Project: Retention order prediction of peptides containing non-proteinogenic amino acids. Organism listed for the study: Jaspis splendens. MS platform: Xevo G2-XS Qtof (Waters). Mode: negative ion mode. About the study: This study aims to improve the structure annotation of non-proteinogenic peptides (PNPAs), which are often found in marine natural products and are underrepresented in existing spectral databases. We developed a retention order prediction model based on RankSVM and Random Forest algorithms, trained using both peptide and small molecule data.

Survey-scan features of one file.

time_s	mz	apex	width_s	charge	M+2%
858	352.857	4.9e2	1	-	-
858	102.946	3.7e2	1	-	-
858	217.862	2.9e2	1	-	-
859	91.009	5.3e2	1	-	-
859	135.902	2.9e2	1	-	-
859	102.953	3.4e2	1	-	-
859	352.864	3.2e2	1	-	-
859	116.931	3.0e2	1	-	-
859	207.933	2.7e2	1	-	-
860	307.862	3.1e2	1	1	-
860	101.939	3.1e2	1	-	-
860	217.865	2.8e2	1	-	-
860	116.931	4.8e2	1	-	-
860	101.943	4.1e2	1	-	-
861	125.874	4.0e2	2	-	-
861	263.864	2.7e2	1	-	-
861	102.953	3.1e2	2	-	-
861	352.854	3.4e2	0	-	-
861	125.872	3.0e2	2	-	-
862	235.925	6.3e2	2	-	-
862	116.930	4.0e2	1	-	-
862	190.931	3.0e2	1	-	-
862	101.945	2.7e2	0	-	-
863	195.812	4.9e2	3	-	-
863	146.942	4.1e2	1	-	-
863	235.929	5.7e2	0	-	-
863	102.948	5.7e2	0	-	-
863	197.811	4.8e2	2	-	-
863	235.921	3.4e2	1	-	-
863	190.928	2.8e2	1	-	-
863	101.940	3.4e2	2	-	-
863	102.952	3.2e2	0	-	-
864	102.948	4.2e2	1	-	-
864	101.943	3.6e2	1	-	-
864	235.926	6.4e2	1	-	-
864	102.955	3.3e2	1	-	-
864	116.927	3.8e2	1	-	-
865	91.010	4.0e2	1	-	-
865	146.941	5.8e2	2	-	-
865	125.875	4.7e2	0	-	-
